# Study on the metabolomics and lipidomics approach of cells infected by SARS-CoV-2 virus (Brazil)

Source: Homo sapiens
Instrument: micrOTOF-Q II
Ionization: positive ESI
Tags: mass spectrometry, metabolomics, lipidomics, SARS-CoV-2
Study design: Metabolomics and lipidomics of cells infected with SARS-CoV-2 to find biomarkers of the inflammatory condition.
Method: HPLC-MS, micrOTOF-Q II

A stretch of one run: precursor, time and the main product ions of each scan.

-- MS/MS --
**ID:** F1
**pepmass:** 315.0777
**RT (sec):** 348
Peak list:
93.043 4.38,
94.042 4.85,
95.073 6.52,
102.094 17.71,
103.031 3.35,
110.061 13.23,
111.086 4.75,
112.064 3.73,
115.103 4.75,
116.067 4.57,
120.075 5.03,
139.050 2.05,
257.048 6.06,
271.125 3.45,
280.203 1.49,
285.990 2.52,
292.154 4.19,
294.166 2.70,
296.857 1.77,
315.081 100.00

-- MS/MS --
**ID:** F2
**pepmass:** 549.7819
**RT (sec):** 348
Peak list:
93.041 7.02,
110.070 100.00,
112.090 7.17,
130.070 8.31,
146.061 7.31,
278.133 6.30,
296.152 12.04,
297.146 10.60,
300.138 7.45,
302.022 15.04,
314.975 6.45,
324.138 24.35,
328.141 14.04,
346.007 47.41,
347.006 9.31,
353.022 7.17,
405.752 7.88,
435.161 9.45,
442.998 8.17,
453.161 6.88,
540.225 6.30,
542.783 8.45

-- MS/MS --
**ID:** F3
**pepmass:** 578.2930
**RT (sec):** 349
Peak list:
93.032 23.56,
103.056 23.56,
110.070 100.00,
167.125 26.17,
259.106 25.66,
262.931 23.56,
337.150 45.56,
345.184 32.47,
346.010 33.50,
365.139 25.12,
371.162 32.98,
373.121 26.17,
393.902 25.66,
444.704 30.37,
458.227 23.56,
469.183 25.66,
501.294 25.12,
502.308 36.13,
530.816 33.50,
547.818 29.83,
574.222 55.52,
575.243 59.18

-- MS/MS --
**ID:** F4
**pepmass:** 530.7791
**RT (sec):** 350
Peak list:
97.071 37.81,
104.044 48.78,
110.067 100.00,
120.066 42.70,
140.080 42.70,
261.947 67.09,
297.197 40.25,
321.168 46.33,
346.006 67.09,
348.098 39.03,
361.195 60.97,
373.927 47.55,
374.124 64.64,
401.926 40.25,
414.129 35.36,
427.772 58.53,
452.721 45.11,
480.244 36.58,
510.225 43.89,
511.195 41.47,
515.807 59.75,
519.942 52.45

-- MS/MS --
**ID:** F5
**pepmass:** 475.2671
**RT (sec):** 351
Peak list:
110.085 10.62,
112.081 26.73,
137.082 16.85,
141.106 10.62,
156.064 9.16,
311.170 12.08,
326.176 9.89,
344.182 14.28,
357.717 100.00,
358.223 53.12,
367.204 10.99,
375.079 9.16,
377.939 13.55,
382.217 16.11,
390.969 9.16,
411.305 13.92,
422.244 13.92,
422.685 15.01,
424.680 10.99,
456.254 12.08,
457.252 12.82,
459.298 12.08

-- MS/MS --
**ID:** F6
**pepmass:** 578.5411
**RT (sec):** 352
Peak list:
95.058 24.49,
110.068 100.00,
111.067 25.51,
112.093 22.45,
120.114 20.92,
132.059 26.03,
133.063 30.10,
315.087 29.08,
325.158 20.92,
337.146 30.10,
340.966 21.42,
357.173 23.47,
380.706 28.56,
385.170 22.45,
396.153 21.94,
421.706 21.94,
501.306 38.26,
503.315 26.54,
507.612 31.13,
531.016 22.96,
574.232 43.36,
575.244 26.54

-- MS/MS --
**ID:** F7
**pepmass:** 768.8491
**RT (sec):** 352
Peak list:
102.059 9.72,
116.078 9.72,
120.082 18.14,
121.097 9.72,
158.089 10.58,
270.068 11.66,
274.110 12.52,
285.998 11.44,
294.092 11.23,
320.111 12.10,
367.212 10.37,
432.165 14.47,
445.250 22.46,
590.513 10.80,
633.824 11.44,
645.330 64.60,
646.318 22.68,
647.324 10.37,
675.816 10.15,
676.831 9.94,
760.344 13.82,
768.845 100.00

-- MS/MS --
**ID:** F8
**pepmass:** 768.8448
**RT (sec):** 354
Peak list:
110.071 23.16,
115.087 12.47,
120.081 31.62,
140.085 11.58,
261.139 12.47,
285.118 11.36,
314.157 13.59,
320.111 16.04,
330.146 12.70,
332.201 16.48,
359.124 15.81,
433.203 14.48,
442.133 18.48,
445.264 43.43,
460.161 21.39,
574.282 43.21,
632.208 24.72,
645.320 65.92,
646.320 18.71,
758.411 21.83,
765.754 12.70,
768.851 100.00

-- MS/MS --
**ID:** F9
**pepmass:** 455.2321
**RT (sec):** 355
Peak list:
103.053 8.65,
110.069 100.00,
120.076 46.22,
129.096 21.73,
130.070 10.68,
146.995 7.18,
285.141 16.21,
300.972 7.55,
314.198 7.92,
331.190 30.76,
342.128 5.89,
373.237 6.45,
375.183 7.18,
377.224 4.97,
402.699 5.71,
411.709 12.52,
414.168 11.79,
415.245 6.26,
432.208 33.69,
442.219 7.92,
446.223 5.71,
448.761 9.76

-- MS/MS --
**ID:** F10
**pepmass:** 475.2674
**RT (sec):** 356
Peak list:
94.069 16.11,
110.071 26.54,
120.077 17.07,
133.095 14.70,
278.915 12.32,
282.179 23.22,
283.092 19.43,
302.025 13.27,
341.150 15.16,
345.994 31.27,
357.722 100.00,
358.217 34.59,
370.951 17.07,
373.204 17.54,
377.137 15.16,
395.268 20.85,
399.852 12.79,
403.973 14.70,
415.244 17.07,
419.194 15.64,
441.266 22.75,
446.388 20.37

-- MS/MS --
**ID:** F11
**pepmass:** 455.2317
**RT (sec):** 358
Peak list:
98.057 16.11,
103.056 14.15,
110.067 100.00,
120.079 17.76,
120.128 13.49,
129.094 21.06,
275.080 14.48,
277.982 13.16,
285.142 66.80,
295.146 19.41,
313.171 11.51,
331.204 52.98,
332.199 21.06,
342.025 10.53,
375.157 13.16,
390.999 11.18,
413.304 13.82,
414.187 40.45,
415.177 12.50,
421.403 12.17,
432.206 36.84,
433.219 12.83

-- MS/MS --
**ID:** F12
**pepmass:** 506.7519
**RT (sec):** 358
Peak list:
93.040 25.15,
102.044 43.58,
104.059 58.64,
129.100 100.00,
141.101 27.37,
171.089 36.87,
268.156 23.46,
293.096 32.96,
294.121 27.93,
298.174 24.58,
373.185 33.52,
393.930 25.71,
395.225 23.46,
405.318 23.46,
433.251 41.89,
433.756 27.37,
452.204 25.71,
456.173 29.61,
470.758 25.15,
478.367 28.49,
489.273 32.40,
497.756 28.49

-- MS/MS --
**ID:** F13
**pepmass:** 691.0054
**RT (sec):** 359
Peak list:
112.096 100.00,
114.054 31.05,
127.083 29.54,
274.141 37.89,
285.003 28.78,
303.016 29.54,
310.092 28.78,
330.172 32.57,
333.175 40.16,
347.026 49.24,
380.963 40.92,
510.196 30.30,
519.019 31.05,
573.010 30.30,
583.792 30.30,
585.039 40.92,
592.519 31.05,
639.835 40.92,
647.042 93.16,
648.031 43.19,
649.007 31.81,
661.068 31.81

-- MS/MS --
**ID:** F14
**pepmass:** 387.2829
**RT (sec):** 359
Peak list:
97.061 100.00,
104.043 35.79,
109.064 59.26,
121.088 41.98,
123.091 43.21,
131.117 54.33,
132.905 55.53,
139.985 51.84,
146.071 45.67,
253.245 49.37,
267.096 37.02,
271.192 70.37,
272.207 65.44,
287.111 41.98,
289.237 39.51,
297.993 38.25,
302.012 50.60,
324.003 38.25,
328.251 45.67,
352.913 29.63,
355.045 29.63,
356.028 41.98

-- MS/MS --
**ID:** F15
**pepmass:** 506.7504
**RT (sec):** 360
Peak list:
112.068 14.40,
120.076 12.00,
129.099 100.00,
130.092 12.81,
153.102 11.47,
161.034 16.00,
306.142 10.93,
327.130 11.73,
329.223 11.20,
342.004 11.73,
363.988 10.93,
370.985 11.20,
373.170 24.27,
384.217 11.47,
390.214 11.73,
410.976 12.27,
423.218 15.73,
426.199 14.93,
439.312 14.66,
488.767 18.66,
489.272 15.47,
497.787 15.73

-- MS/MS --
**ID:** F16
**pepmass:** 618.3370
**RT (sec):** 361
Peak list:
110.068 49.19,
115.116 30.15,
120.079 20.63,
128.056 27.51,
129.107 42.33,
185.095 21.69,
270.114 37.57,
274.084 21.69,
288.171 21.69,
315.109 22.75,
342.116 22.75,
345.996 52.39,
362.812 25.93,
392.066 25.39,
413.158 21.69,
469.127 25.39,
481.265 31.74,
571.574 28.56,
580.336 100.00,
581.354 34.91,
582.328 23.28,
618.333 100.00

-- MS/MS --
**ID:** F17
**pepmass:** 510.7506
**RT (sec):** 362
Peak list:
99.005 46.95,
99.087 34.79,
111.064 35.64,
120.080 100.00,
127.092 35.64,
129.105 55.66,
132.102 36.52,
176.105 36.52,
178.138 35.64,
273.133 47.83,
324.004 37.40,
348.237 43.48,
360.219 38.26,
361.191 38.26,
394.964 39.14,
412.116 39.14,
435.179 46.95,
436.210 35.64,
437.087 36.52,
445.251 91.31,
445.709 42.60,
459.225 36.52

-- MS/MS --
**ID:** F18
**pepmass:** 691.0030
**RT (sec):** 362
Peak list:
99.093 21.86,
113.133 21.40,
120.072 17.68,
293.094 25.12,
293.185 20.47,
302.029 21.40,
303.027 20.94,
304.136 21.40,
311.160 19.07,
312.076 18.60,
346.010 31.15,
347.011 35.82,
358.095 20.00,
391.280 17.21,
402.096 23.72,
435.184 17.68,
465.235 18.60,
518.733 21.86,
604.037 23.25,
647.020 100.00,
676.890 18.60,
691.005 38.13

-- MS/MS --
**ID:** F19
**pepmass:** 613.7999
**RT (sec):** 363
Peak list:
110.068 92.48,
111.073 14.95,
120.076 88.87,
266.128 18.30,
267.106 36.35,
285.126 24.11,
312.170 19.53,
320.123 15.45,
323.149 31.40,
327.233 26.71,
329.188 63.53,
330.174 18.04,
338.142 24.60,
358.671 24.35,
416.223 85.79,
417.224 29.17,
442.154 20.40,
531.247 100.00,
532.251 19.17,
553.253 22.13,
567.255 15.82,
602.801 21.14

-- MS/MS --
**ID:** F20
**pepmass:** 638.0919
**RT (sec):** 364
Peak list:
102.048 5.86,
104.051 6.39,
110.071 8.73,
112.086 7.03,
114.057 3.95,
115.082 7.76,
116.071 4.68,
132.061 15.52,
287.175 4.10,
293.093 100.00,
294.098 13.46,
312.185 3.95,
326.145 4.00,
330.155 8.39,
334.149 5.61,
352.155 4.98,
363.182 3.95,
382.147 6.10,
401.196 4.78,
456.230 6.54,
591.968 5.27,
595.300 4.24

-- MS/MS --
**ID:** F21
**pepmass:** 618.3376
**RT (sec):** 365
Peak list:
110.075 50.39,
120.081 56.71,
121.082 40.16,
259.108 31.50,
288.064 40.16,
320.179 38.58,
338.028 31.50,
346.008 62.22,
347.165 35.44,
353.164 48.05,
375.160 37.80,
395.123 40.16,
401.187 43.33,
446.151 36.22,
473.993 35.44,
493.223 32.30,
493.809 40.16,
541.287 42.54,
553.246 32.30,
580.336 100.00,
587.322 34.66,
598.331 44.89

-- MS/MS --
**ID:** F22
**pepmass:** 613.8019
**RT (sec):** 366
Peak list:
110.069 100.00,
120.077 48.10,
121.080 11.89,
268.107 9.72,
272.165 11.61,
327.230 9.38,
329.189 33.91,
358.656 9.58,
382.178 17.11,
399.216 10.80,
400.668 13.18,
409.183 11.14,
416.223 73.97,
442.269 10.74,
468.208 10.39,
474.221 10.53,
531.250 59.52,
532.271 11.14,
553.253 17.74,
602.792 16.37,
603.289 14.06,
603.775 16.03

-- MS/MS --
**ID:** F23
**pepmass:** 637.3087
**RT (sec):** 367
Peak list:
104.046 5.26,
110.076 4.27,
112.085 9.31,
115.087 5.97,
116.061 6.90,
132.063 9.86,
160.053 7.50,
271.120 4.44,
286.158 6.68,
293.096 100.00,
294.108 11.99,
295.102 6.96,
326.144 3.45,
344.172 3.67,
347.010 4.44,
352.166 3.34,
356.220 3.23,
372.397 3.45,
474.184 3.40,
480.208 3.18,
501.783 3.78,
532.248 3.18

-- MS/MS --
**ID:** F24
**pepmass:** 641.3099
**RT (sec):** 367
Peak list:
104.050 8.14,
115.084 19.76,
130.088 6.41,
132.068 17.76,
155.080 7.88,
158.137 6.14,
245.006 6.27,
251.106 6.94,
267.124 8.28,
285.181 7.21,
293.095 100.00,
294.116 13.88,
295.089 8.54,
326.139 9.34,
338.168 6.54,
347.010 6.27,
385.223 6.54,
475.271 6.14,
555.327 6.27,
577.272 6.68,
595.029 8.01,
639.374 6.27

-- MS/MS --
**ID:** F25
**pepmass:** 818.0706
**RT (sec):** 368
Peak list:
93.031 89.13,
313.118 81.84,
315.078 65.49,
316.143 80.03,
324.163 100.00,
332.220 89.13,
355.108 70.92,
406.188 78.22,
411.239 78.22,
423.208 70.92,
435.206 67.30,
469.214 67.30,
470.223 67.30,
586.243 72.74,
629.275 65.49,
637.264 74.55,
646.310 80.03,
673.264 72.74,
717.308 76.40,
738.407 67.30,
745.377 67.30,
812.501 81.84

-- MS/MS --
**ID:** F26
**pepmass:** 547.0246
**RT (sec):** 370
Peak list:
110.065 100.00,
127.093 14.09,
129.087 16.91,
255.166 21.48,
269.932 13.73,
288.125 19.02,
310.123 21.83,
312.139 33.45,
345.226 17.96,
345.998 15.84,
379.674 15.84,
396.219 20.78,
412.255 29.57,
419.229 24.65,
446.208 22.18,
464.214 16.91,
466.227 17.25,
483.950 14.78,
493.293 14.44,
521.292 17.25,
522.916 18.31,
541.753 21.83

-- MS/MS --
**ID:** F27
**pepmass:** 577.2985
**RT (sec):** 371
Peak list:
95.059 58.15,
98.049 47.95,
110.060 100.00,
138.067 53.08,
155.107 46.95,
315.005 55.08,
324.122 46.95,
327.145 58.15,
331.169 75.49,
352.124 47.95,
368.999 64.31,
410.221 46.95,
418.228 83.69,
430.281 51.03,
454.264 51.03,
466.420 48.97,
497.746 48.97,
498.342 46.95,
508.563 59.18,
534.259 66.31,
534.897 50.00,
554.840 56.10

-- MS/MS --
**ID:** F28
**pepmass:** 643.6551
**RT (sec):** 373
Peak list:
93.034 24.40,
101.067 19.64,
102.051 45.53,
110.069 86.33,
115.082 32.45,
272.159 17.55,
296.123 23.22,
322.182 39.89,
330.168 28.86,
346.013 44.04,
365.187 25.00,
373.220 30.66,
401.207 100.00,
401.345 20.53,
469.754 26.49,
486.278 26.20,
496.262 21.42,
514.281 28.56,
545.499 19.95,
576.657 17.86,
580.280 53.86,
615.295 19.04

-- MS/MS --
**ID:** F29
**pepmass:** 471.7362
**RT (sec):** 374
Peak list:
93.040 5.48,
110.068 100.00,
111.070 5.48,
118.064 3.63,
120.054 5.77,
121.034 3.92,
132.099 16.24,
278.121 4.77,
296.144 7.90,
306.120 10.11,
311.118 3.85,
324.136 24.85,
327.134 6.56,
328.148 10.25,
332.137 4.99,
341.119 3.78,
383.176 4.70,
421.150 4.06,
429.249 3.70,
435.174 5.48,
453.179 6.56,
457.188 5.91

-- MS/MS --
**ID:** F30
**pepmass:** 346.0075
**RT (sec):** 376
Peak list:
84.952 6.21,
95.059 5.06,
96.967 6.50,
97.069 25.44,
102.941 5.92,
111.089 14.16,
112.098 43.77,
113.097 9.54,
113.963 5.78,
125.978 6.07,
131.000 5.64,
132.104 7.95,
132.981 6.93,
134.956 6.36,
143.988 5.20,
145.984 11.56,
146.994 6.65,
258.042 6.65,
300.037 8.38,
302.018 100.00,
303.027 17.48,
346.012 13.00

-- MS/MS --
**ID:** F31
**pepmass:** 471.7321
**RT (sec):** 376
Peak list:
93.040 5.77,
110.070 100.00,
121.038 4.77,
132.100 5.34,
136.074 4.49,
276.109 3.85,
288.105 3.78,
296.139 8.83,
297.158 3.92,
299.110 3.70,
306.120 5.91,
308.109 3.63,
324.154 32.47,
325.147 5.77,
338.188 3.63,
350.117 4.56,
357.151 6.27,
374.195 3.56,
392.194 5.98,
435.188 4.91,
453.195 19.09,
454.177 3.49

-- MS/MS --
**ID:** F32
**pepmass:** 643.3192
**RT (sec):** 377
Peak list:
102.049 25.00,
110.067 100.00,
111.073 11.27,
112.082 8.58,
120.073 30.27,
227.065 8.09,
272.158 13.84,
273.156 7.97,
329.213 8.83,
346.003 15.08,
347.012 8.95,
349.013 12.01,
356.170 8.70,
373.223 10.30,
383.206 8.21,
401.201 29.30,
514.286 12.13,
580.276 31.98,
589.330 7.72,
602.770 7.97,
637.139 7.84,
638.302 10.91

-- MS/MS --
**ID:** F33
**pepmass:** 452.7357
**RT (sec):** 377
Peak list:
130.062 19.81,
161.143 21.20,
263.140 100.00,
264.146 24.43,
282.153 19.81,
309.177 20.74,
312.677 38.26,
321.664 36.40,
347.200 42.41,
350.184 30.42,
356.212 24.43,
359.119 23.50,
361.199 20.74,
364.206 24.43,
370.236 41.02,
375.153 20.28,
383.196 19.36,
401.214 19.36,
408.231 30.88,
416.209 27.66,
434.713 18.90,
444.720 20.74

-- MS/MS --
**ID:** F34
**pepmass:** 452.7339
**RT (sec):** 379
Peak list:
91.049 17.49,
120.082 43.90,
121.081 24.10,
133.032 22.11,
263.141 100.00,
263.885 14.86,
278.115 18.15,
279.098 18.48,
285.172 25.73,
312.662 59.72,
313.208 19.47,
318.034 15.84,
347.196 15.52,
350.153 21.45,
370.196 24.76,
370.695 18.15,
375.165 41.92,
376.153 15.84,
391.190 15.84,
398.206 15.52,
401.183 21.12,
402.191 15.19

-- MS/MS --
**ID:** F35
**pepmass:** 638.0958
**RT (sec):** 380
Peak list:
104.057 2.58,
112.096 4.22,
114.051 6.35,
117.098 2.09,
132.060 13.35,
160.063 3.78,
274.107 2.09,
284.992 2.33,
287.131 2.28,
289.200 2.68,
293.096 100.00,
294.096 16.04,
301.118 2.38,
304.140 2.19,
345.075 2.38,
346.019 4.32,
405.147 2.23,
414.255 3.03,
417.198 2.28,
419.180 6.16,
468.403 2.13,
533.282 2.13

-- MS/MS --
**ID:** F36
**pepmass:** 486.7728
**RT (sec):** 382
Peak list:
91.050 9.45,
110.070 100.00,
114.101 10.48,
154.052 8.94,
285.150 9.11,
286.149 9.45,
321.226 11.68,
329.712 11.00,
341.168 10.83,
375.219 33.33,
376.220 19.24,
380.146 9.11,
391.212 9.28,
392.170 12.37,
402.202 9.28,
409.198 9.62,
423.270 9.11,
438.178 12.37,
452.296 9.97,
469.808 9.97,
477.268 8.94,
481.297 11.34

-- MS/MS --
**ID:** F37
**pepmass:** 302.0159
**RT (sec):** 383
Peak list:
103.047 100.00,
117.056 63.48,
120.068 51.91,
260.963 15.38,
283.099 55.77,
285.116 63.48

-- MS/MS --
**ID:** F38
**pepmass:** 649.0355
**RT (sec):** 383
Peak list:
84.036 26.88,
105.062 58.59,
110.071 100.00,
115.975 24.73,
126.050 27.95,
127.120 27.42,
260.181 43.02,
278.142 26.34,
299.077 27.95,
310.168 28.49,
328.701 38.18,
329.215 24.73,
333.707 36.55,
341.208 25.27,
342.190 25.81,
346.004 52.69,
356.012 32.25,
417.231 31.71,
513.077 27.42,
536.004 25.81,
565.329 27.95,
647.072 25.81

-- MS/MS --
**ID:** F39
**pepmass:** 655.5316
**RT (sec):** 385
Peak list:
102.052 32.23,
104.051 39.99,
110.067 100.00,
120.080 72.22,
263.130 76.66,
283.178 29.44,
293.095 58.35,
306.124 39.99,
313.150 35.01,
324.112 34.45,
328.697 32.23,
346.012 33.33,
348.116 30.57,
377.189 32.23,
383.207 35.55,
466.234 38.33,
502.763 29.44,
515.601 31.10,
527.759 51.66,
539.579 32.79,
563.306 34.45,
649.956 29.44

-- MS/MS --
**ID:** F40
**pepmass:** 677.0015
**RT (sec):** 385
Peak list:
102.085 33.33,
105.056 31.79,
110.069 75.98,
293.094 78.27,
299.164 63.57,
304.116 32.57,
305.128 52.73,
311.119 64.36,
317.050 43.41,
331.049 72.07,
332.118 70.56,
345.997 34.11,
350.130 100.00,
351.159 70.56,
357.159 34.89,
412.250 85.25,
413.254 44.19,
421.179 45.73,
464.219 37.99,
498.264 37.99,
574.262 41.09,
589.371 38.77

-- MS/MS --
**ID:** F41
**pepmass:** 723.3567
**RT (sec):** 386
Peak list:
143.112 15.20,
263.148 15.88,
272.125 18.24,
282.128 17.22,
293.094 20.95,
311.137 15.54,
315.086 15.54,
332.140 26.03,
352.140 15.54,
367.229 100.00,
368.233 19.93,
377.205 16.55,
395.228 61.47,
419.234 39.18,
460.031 16.89,
464.202 20.95,
492.231 15.88,
549.297 19.26,
584.978 17.22,
592.285 17.91,
673.329 20.61,
691.001 51.37

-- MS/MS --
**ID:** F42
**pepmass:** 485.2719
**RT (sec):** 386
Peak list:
91.059 37.87,
110.075 100.00,
112.108 46.61,
129.119 41.75,
154.072 40.77,
201.128 38.84,
260.197 60.21,
281.195 46.61,
286.000 44.65,
306.152 38.84,
309.177 39.79,
348.835 70.85,
355.667 54.35,
370.229 50.49,
381.261 46.61,
389.948 49.51,
390.261 40.77,
395.225 38.84,
407.249 54.35,
410.200 83.50,
448.248 51.46,
459.323 46.61

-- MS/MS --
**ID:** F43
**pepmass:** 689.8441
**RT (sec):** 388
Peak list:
101.063 35.60,
102.049 33.33,
110.070 79.93,
120.075 53.96,
129.094 53.37,
288.123 51.71,
303.034 35.86,
347.020 29.37,
374.178 36.45,
384.136 27.69,
402.156 31.35,
450.215 28.81,
451.221 46.61,
492.258 26.83,
500.791 45.48,
505.764 25.98,
555.251 25.71,
580.266 100.00,
581.278 39.55,
647.021 35.60,
648.030 42.09,
679.334 62.70

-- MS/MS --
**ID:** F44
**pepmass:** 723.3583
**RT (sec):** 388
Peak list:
98.050 15.25,
110.084 26.59,
131.149 17.02,
227.053 23.05,
307.162 15.25,
310.130 16.66,
327.106 32.28,
367.234 46.09,
368.175 15.25,
395.215 29.44,
402.226 16.66,
439.202 24.11,
531.322 20.21,
555.316 16.31,
563.292 20.21,
591.599 29.08,
592.994 18.80,
608.693 22.69,
647.018 25.17,
669.296 17.02,
691.013 100.00,
692.018 18.80

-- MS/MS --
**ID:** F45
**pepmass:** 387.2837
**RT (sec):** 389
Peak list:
97.059 80.88,
120.084 52.95,
121.058 57.36,
135.109 67.67,
143.002 70.62,
170.869 73.52,
197.856 39.71,
255.150 72.07,
271.209 76.48,
271.269 100.00,
282.903 69.12,
293.021 48.55,
302.021 82.38,
303.017 63.26,
308.100 33.83,
311.009 54.40,
323.839 22.06,
334.086 47.07,
337.230 36.76,
339.165 20.60,
358.274 51.50,
367.254 60.31

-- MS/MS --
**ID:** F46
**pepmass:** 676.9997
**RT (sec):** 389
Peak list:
110.071 40.67,
115.082 28.00,
126.085 30.00,
134.015 30.66,
235.109 24.67,
266.987 28.66,
293.096 100.00,
295.094 25.34,
299.181 24.67,
302.123 30.66,
306.153 28.66,
327.072 28.00,
331.041 24.67,
333.020 30.66,
350.248 27.34,
363.653 30.00,
412.242 38.67,
414.250 27.34,
438.987 27.34,
503.872 30.00,
526.090 26.00,
577.265 32.01

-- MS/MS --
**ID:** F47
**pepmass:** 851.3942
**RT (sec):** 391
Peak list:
104.049 21.12,
110.059 31.67,
124.103 21.74,
301.107 24.84,
304.119 28.56,
333.138 27.95,
342.132 21.12,
346.999 24.84,
356.165 22.99,
378.022 29.81,
386.119 26.71,
457.250 50.93,
471.179 100.00,
571.271 21.74,
585.792 29.20,
585.912 25.46,
586.297 37.26,
635.798 25.46,
639.295 21.74,
684.332 24.22,
692.346 34.79,
785.389 27.95

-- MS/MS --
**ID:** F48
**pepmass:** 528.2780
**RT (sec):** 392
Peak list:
110.072 100.00,
111.088 14.39,
125.059 18.55,
132.087 15.53,
245.169 20.46,
286.098 16.28,
293.081 15.53,
296.128 18.95,
302.028 26.51,
316.174 15.15,
325.092 16.66,
339.678 18.55,
346.005 38.26,
349.184 15.91,
349.670 33.33,
351.009 26.51,
356.121 16.66,
368.003 12.88,
385.689 18.18,
399.203 17.42,
405.723 16.28,
465.214 18.18

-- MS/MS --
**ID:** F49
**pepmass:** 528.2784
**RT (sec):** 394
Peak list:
93.043 18.90,
106.063 17.52,
110.072 100.00,
112.095 19.36,
120.076 18.90,
130.058 22.12,
132.098 18.90,
146.959 19.36,
189.077 19.36,
296.160 32.25,
302.046 17.05,
303.004 22.12,
327.885 18.43,
336.004 17.97,
352.681 31.79,
362.670 20.28,
385.181 35.03,
419.966 22.12,
433.245 18.90,
441.392 18.90,
466.986 17.52,
490.302 18.43

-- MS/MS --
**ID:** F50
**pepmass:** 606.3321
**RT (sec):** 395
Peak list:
110.068 65.38,
113.105 15.91,
115.050 14.14,
124.101 14.49,
263.095 19.43,
265.156 16.96,
281.103 19.79,
285.207 16.96,
313.144 36.74,
315.074 100.00,
317.015 18.37,
389.983 19.79,
401.724 15.91,
416.146 17.66,
451.404 14.84,
478.941 16.26,
533.810 63.23,
534.306 25.44,
534.782 20.50,
547.171 16.61,
572.311 21.91,
597.940 18.37

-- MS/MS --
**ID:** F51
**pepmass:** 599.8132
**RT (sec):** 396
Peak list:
102.052 54.54,
104.051 40.41,
112.098 49.49,
129.127 65.67,
136.063 50.49,
142.118 100.00,
288.187 100.00,
329.129 43.43,
332.150 78.81,
338.226 46.46,
365.111 44.43,
418.213 42.43,
436.210 50.49,
466.036 52.54,
469.261 41.41,
503.292 62.65,
545.805 48.49,
546.277 96.97,
547.282 48.49,
560.878 50.49,
561.375 58.59,
597.249 46.46

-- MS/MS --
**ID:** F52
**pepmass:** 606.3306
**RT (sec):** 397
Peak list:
91.045 46.56,
110.066 30.69,
129.097 20.10,
130.056 30.15,
263.084 20.10,
293.096 29.64,
295.133 20.10,
315.074 100.00,
347.024 24.87,
379.231 28.05,
398.239 26.98,
407.221 21.17,
426.215 41.26,
451.281 31.74,
452.282 34.91,
454.217 22.22,
466.245 36.50,
521.277 25.39,
533.805 68.80,
534.327 20.10,
574.362 22.22,
577.238 28.56

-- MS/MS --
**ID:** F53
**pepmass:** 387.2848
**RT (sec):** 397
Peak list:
83.040 52.07,
97.060 100.00,
100.973 16.44,
105.136 19.18,
109.062 72.61,
121.095 84.94,
271.195 65.75,
287.135 61.65,
289.229 65.75,
301.991 79.47,
322.988 75.32,
324.099 54.79,
341.009 42.47,
346.000 24.65,
347.005 30.13,
349.018 58.89,
351.992 50.69,
354.734 9.59,
354.959 21.92,
364.814 15.07

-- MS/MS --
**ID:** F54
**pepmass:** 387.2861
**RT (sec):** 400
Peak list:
97.057 22.17,
104.042 21.23,
105.061 20.29,
112.107 22.64,
120.068 27.83,
125.066 18.87,
135.106 16.50,
264.976 28.78,
271.819 8.49,
279.989 21.70,
287.182 8.02,
289.209 23.58,
289.960 25.00,
292.042 11.79,
302.019 27.37,
304.222 18.87,
346.003 25.00,
347.104 9.44,
353.119 13.21,
355.041 19.34,
357.377 24.06,
387.289 100.00

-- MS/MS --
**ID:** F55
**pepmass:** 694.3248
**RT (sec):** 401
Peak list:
108.063 10.96,
110.072 42.02,
116.072 11.19,
120.079 26.93,
122.069 9.13,
285.130 33.57,
293.089 14.84,
306.151 10.50,
345.999 10.27,
347.006 23.29,
361.008 12.56,
432.194 23.51,
472.045 11.65,
487.225 10.27,
579.279 20.78,
592.190 10.27,
646.417 11.19,
647.000 17.81,
659.875 12.78,
676.391 11.19,
692.031 13.93,
694.324 100.00

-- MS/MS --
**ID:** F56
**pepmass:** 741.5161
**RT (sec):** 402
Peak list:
102.058 24.16,
103.048 22.60,
110.069 100.00,
111.075 24.41,
120.078 75.83,
129.099 19.23,
278.102 21.04,
321.138 51.71,
330.155 17.41,
343.180 38.96,
379.203 17.92,
436.250 19.74,
451.257 32.98,
452.230 32.74,
496.189 20.00,
538.291 73.49,
539.310 38.45,
685.350 84.18,
686.348 25.98,
687.375 22.34,
691.016 23.63,
701.350 18.44

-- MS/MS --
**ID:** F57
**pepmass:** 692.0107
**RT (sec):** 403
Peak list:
110.069 100.00,
111.097 13.07,
127.048 18.16,
285.134 32.45,
346.004 14.04,
347.016 16.22,
349.005 13.56,
377.175 19.85,
414.188 17.19,
417.169 15.01,
448.229 16.71,
449.216 22.52,
497.307 14.04,
579.281 54.98,
580.276 29.79,
581.238 14.28,
603.028 30.52,
647.015 70.21,
662.309 13.32,
679.360 21.79,
690.360 13.56,
692.017 18.88

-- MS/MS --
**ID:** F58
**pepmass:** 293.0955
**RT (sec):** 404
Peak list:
84.909 10.14,
101.055 1.59,
102.052 21.86,
109.098 6.76,
114.048 62.40,
132.065 100.00,
133.060 7.35,
160.068 38.96,
161.074 5.17,
228.985 9.14,
259.082 1.19,
293.094 51.07

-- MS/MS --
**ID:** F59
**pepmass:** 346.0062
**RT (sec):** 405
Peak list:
97.075 39.04,
101.961 11.57,
102.053 10.85,
103.047 10.60,
109.093 9.88,
110.067 16.87,
111.090 20.73,
112.095 100.00,
113.098 11.80,
113.959 10.36,
124.048 12.77,
130.979 11.80,
172.007 11.08,
177.015 10.36,
186.040 10.12,
229.989 12.77,
257.121 11.08,
258.030 43.85,
273.199 9.88,
300.018 12.29,
302.022 85.06,
303.022 26.51

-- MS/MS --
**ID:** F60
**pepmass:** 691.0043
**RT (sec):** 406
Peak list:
102.054 44.19,
109.990 29.83,
110.068 70.17,
120.075 50.83,
127.085 29.83,
267.284 29.83,
322.165 29.27,
323.195 29.27,
332.156 37.01,
346.019 47.51,
501.291 38.67,
505.756 34.81,
510.306 29.27,
513.285 29.27,
573.000 29.83,
579.272 38.11,
580.277 75.15,
603.040 56.88,
647.033 100.00,
648.029 50.29,
680.336 41.99,
689.347 36.47

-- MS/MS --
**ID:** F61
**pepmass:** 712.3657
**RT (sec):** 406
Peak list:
110.069 38.40,
115.083 20.29,
120.072 100.00,
271.170 17.75,
295.129 19.92,
343.997 24.63,
357.169 52.20,
359.196 18.12,
365.980 17.75,
370.018 15.94,
372.191 19.92,
382.250 15.94,
407.187 18.12,
429.224 16.31,
450.226 24.28,
457.292 17.03,
470.209 22.11,
496.177 19.57,
527.928 17.40,
606.496 26.81,
650.049 22.46,
669.012 18.48

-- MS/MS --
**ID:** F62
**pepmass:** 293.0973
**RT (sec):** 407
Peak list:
86.065 2.79,
90.028 1.20,
100.866 2.20,
101.040 8.98,
102.049 44.92,
104.070 7.78,
114.045 19.56,
115.048 6.19,
132.061 100.00,
133.062 9.78,
160.057 41.92,
161.059 18.36,
162.064 6.99

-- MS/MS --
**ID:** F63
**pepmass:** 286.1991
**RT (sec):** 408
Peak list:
117.040 18.14,
226.788 5.06,
257.092 12.24,
269.155 11.82,
286.199 100.00
